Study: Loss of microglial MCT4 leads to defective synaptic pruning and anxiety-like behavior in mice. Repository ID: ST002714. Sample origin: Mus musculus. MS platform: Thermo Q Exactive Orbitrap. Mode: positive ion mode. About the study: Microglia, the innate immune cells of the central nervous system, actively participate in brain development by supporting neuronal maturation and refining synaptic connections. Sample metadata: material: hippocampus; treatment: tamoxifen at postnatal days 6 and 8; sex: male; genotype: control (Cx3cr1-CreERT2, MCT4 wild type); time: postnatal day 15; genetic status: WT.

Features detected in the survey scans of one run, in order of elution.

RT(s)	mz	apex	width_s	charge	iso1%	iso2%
13	226.017	3.9e4	4	-	-	-
13	93.016	3.5e4	3	-	-	-
13	189.980	3.4e4	13	-	-	-
13	181.015	3.3e4	8	-	-	-
13	186.930	3.2e4	2	-	-	-
13	187.964	3.0e4	2	-	-	-
13	172.997	2.5e4	2	-	-	-
13	113.007	5.1e4	25	-	-	-
13	132.066	3.0e4	10	-	-	-
13	111.023	6.3e4	7	-	-	-
13	190.979	3.6e4	12	-	-	-
13	145.086	3.2e4	8	-	-	-
14	112.956	3.4e4	10	-	-	-
14	234.928	3.3e4	5	-	-	-
14	77.001	4.4e4	18	-	-	-
14	153.128	3.6e4	10	-	-	-
14	97.029	3.1e4	3	-	-	-
15	110.016	1.4e5	10	-	-	-
15	130.492	2.9e4	3	-	-	-
15	263.899	2.9e4	4	-	-	-
15	110.017	1.2e5	5	-	-	-
15	212.945	4.4e4	12	-	-	-
15	315.942	4.0e4	8	-	-	-
15	109.065	3.7e4	16	-	-	-
15	117.935	3.7e4	15	-	-	-
15	122.097	3.6e4	14	-	-	-
15	196.039	3.5e4	2	-	-	-
15	141.051	3.3e4	4	-	-	-
15	167.006	3.3e4	2	-	-	-
15	209.154	3.1e4	6	-	-	-
15	302.898	2.6e4	2	-	-	-
16	168.010	3.4e4	12	-	-	-
16	104.532	3.0e4	3	-	-	-
16	151.076	2.8e4	4	-	-	-
16	160.965	2.7e4	5	-	-	-
16	94.547	2.7e4	3	-	-	-
16	93.016	4.6e4	2	-	-	-
16	150.996	3.4e4	5	-	-	-
16	135.970	3.3e4	2	-	-	-
16	187.133	3.1e4	6	-	-	-
16	88.525	3.0e4	5	-	-	-
16	187.960	2.9e4	6	-	-	-
16	124.087	2.5e4	6	-	-	-
17	141.953	5.0e4	5	-	-	-
17	300.921	3.6e4	2	-	-	-
17	237.955	3.0e4	10	-	-	-
17	159.102	2.9e4	3	-	-	-
17	124.051	2.8e4	3	-	-	-
17	115.029	2.7e4	4	-	-	-
17	143.963	2.6e4	8	-	-	-
17	326.874	3.6e4	3	-	-	-
17	122.019	2.9e4	3	-	-	-
17	125.038	2.6e4	4	-	-	-
17	125.973	4.3e4	6	-	-	-
17	371.036	3.9e4	7	-	-	-
17	227.128	3.5e4	20	-	-	-
19	140.002	5.5e4	11	-	-	-
19	339.861	4.1e4	16	-	-	-
19	141.964	4.0e4	3	-	-	-
19	131.980	3.8e4	4	-	-	-
19	211.968	3.6e4	5	-	-	-
19	100.024	3.5e4	12	-	-	-
19	138.991	3.5e4	3	-	-	-
19	180.045	5.2e4	21	-	-	-
19	111.023	5.2e4	4	-	-	-
19	98.995	4.3e4	5	-	-	-
19	350.893	4.1e4	11	-	-	-
19	119.001	3.8e4	4	-	-	-
19	249.970	3.7e4	11	-	-	-
19	185.154	3.4e4	9	-	-	-
19	290.887	3.4e4	7	-	-	-
19	165.091	3.3e4	7	-	-	-
19	212.945	3.3e4	3	-	-	-
19	240.032	3.2e4	8	-	-	-
19	195.122	3.1e4	2	-	-	-
19	110.027	3.1e4	4	-	-	-
19	173.030	2.9e4	1	-	-	-
19	186.987	2.8e4	2	-	-	-
19	170.961	2.7e4	3	-	-	-
19	274.902	2.6e4	3	-	-	-
19	124.059	4.4e4	18	-	-	-
19	125.082	3.6e4	6	-	-	-
19	153.033	3.3e4	6	-	-	-
19	82.019	3.0e4	9	-	-	-
20	318.908	3.0e4	2	-	-	-
20	125.003	2.9e4	6	-	-	-
20	110.017	1.0e5	2	-	-	-
20	189.980	2.7e4	3	-	-	-
20	141.965	4.1e4	4	-	-	-
20	213.112	3.1e4	2	-	-	-
20	124.051	2.6e4	3	-	-	-
21	90.008	1.7e5	7	-	-	-
21	190.988	4.0e4	21	-	-	-
21	125.964	3.8e4	15	-	-	-
21	200.991	3.7e4	15	-	-	-
21	73.532	3.5e4	7	-	-	-
21	208.944	3.4e4	12	-	-	-
21	179.991	3.4e4	4	-	-	-
21	138.986	3.0e4	3	-	-	-
21	133.975	7.5e4	3	-	-	-
21	97.040	3.8e4	15	-	-	-
21	211.968	3.6e4	1	-	-	-
21	307.083	3.5e4	5	-	-	-
21	131.082	3.2e4	5	-	-	-
21	100.967	2.8e4	4	-	-	-
21	129.052	2.8e4	3	-	-	-
23	110.017	1.3e5	4	-	-	-
23	154.985	1.2e5	3	-	-	-
23	110.017	1.0e5	2	-	-	-
23	106.992	2.5e4	2	-	-	-
23	133.975	7.3e4	1	-	-	-
23	273.955	4.4e4	13	-	-	-
23	249.970	4.2e4	11	-	-	-
23	93.016	4.0e4	6	-	-	-
23	87.092	3.9e4	2	-	-	-
23	234.928	3.8e4	2	-	-	-
23	212.946	3.8e4	8	-	-	-
23	70.065	3.6e4	9	-	-	-
23	115.029	3.3e4	4	-	-	-
23	145.990	3.2e4	5	-	-	-
23	98.071	3.0e4	17	-	-	-
23	142.991	2.9e4	4	-	-	-
23	168.990	2.8e4	2	-	-	-
23	116.107	2.6e4	2	-	-	-
24	110.023	9.6e4	3	-	-	-
24	182.996	5.0e4	10	-	-	-
24	122.019	3.5e4	4	-	-	-
24	88.525	4.1e4	5	-	-	-
24	99.015	2.8e4	5	-	-	-
25	154.985	1.2e5	8	-	-	-
25	136.953	4.7e4	34	-	-	-
25	141.965	4.2e4	3	-	-	-
25	200.991	4.0e4	2	-	-	-
25	153.128	3.4e4	4	-	-	-
25	196.040	2.7e4	2	-	-	-
25	237.955	2.4e4	3	-	-	-
25	327.881	4.8e4	14	-	-	-
25	98.517	3.8e4	2	-	-	-
25	72.045	3.4e4	20	-	-	-
25	155.001	3.3e4	2	-	-	-
25	169.009	3.0e4	2	-	-	-
25	225.132	2.8e4	2	-	-	-
26	118.032	5.1e4	5	-	-	-
26	119.001	4.2e4	10	-	-	-
26	111.081	3.4e4	25	-	-	-
26	125.038	3.0e4	6	-	-	-
26	72.009	2.8e4	3	-	-	-
26	90.009	1.7e5	6	-	-	-
26	98.516	5.5e4	4	-	-	-
26	131.969	4.0e4	10	-	-	-
26	227.164	3.3e4	10	-	-	-
27	103.037	5.2e4	12	-	-	-
27	182.996	4.3e4	8	-	-	-
27	391.284	4.0e4	17	-	-	-
27	123.965	3.9e4	23	-	-	-
27	151.076	3.6e4	10	-	-	-
27	211.169	3.5e4	10	-	-	-
27	82.019	3.1e4	4	-	-	-
27	187.960	3.1e4	3	-	-	-
27	113.036	4.2e4	8	-	-	-
27	209.154	3.7e4	13	-	-	-
27	187.134	3.0e4	4	-	-	-
27	179.107	2.8e4	3	-	-	-
27	113.096	2.6e4	5	-	-	-
28	131.980	4.3e4	4	-	-	-
28	246.862	3.5e4	7	-	-	-
28	195.122	2.8e4	3	-	-	-
28	326.874	4.1e4	13	-	-	-
28	122.097	3.4e4	12	-	-	-
28	94.547	3.2e4	3	-	-	-
28	129.959	3.1e4	7	-	-	-
28	371.037	3.9e4	10	-	-	-
28	87.055	3.9e4	15	-	-	-
28	98.071	3.1e4	4	-	-	-
29	151.983	5.1e4	10	-	-	-
29	132.987	4.5e4	7	-	-	-
29	136.076	3.8e4	7	-	-	-
29	372.882	3.7e4	3	-	-	-
29	253.910	3.2e4	6	-	-	-
29	151.112	2.9e4	4	-	-	-
29	110.016	1.5e5	7	-	-	-
29	154.984	1.4e5	10	-	-	-
29	182.977	1.1e5	29	-	-	-
29	290.887	4.4e4	6	-	-	-
29	272.919	4.1e4	5	-	-	-
29	348.071	3.7e4	14	-	-	-
29	109.065	3.5e4	7	-	-	-
29	112.956	2.9e4	2	-	-	-
30	154.996	1.2e5	4	-	-	-
30	141.953	5.4e4	15	-	-	-
30	434.852	5.2e4	10	-	-	-
30	142.978	5.2e4	33	-	-	-
30	187.964	5.0e4	8	-	-	-
30	173.079	4.2e4	8	-	-	-
30	212.001	3.8e4	13	-	-	-
30	318.887	3.8e4	7	-	-	-
30	200.991	3.6e4	3	-	-	-
30	237.955	3.6e4	2	-	-	-
30	181.015	3.3e4	5	-	-	-
30	151.097	2.8e4	4	-	-	-
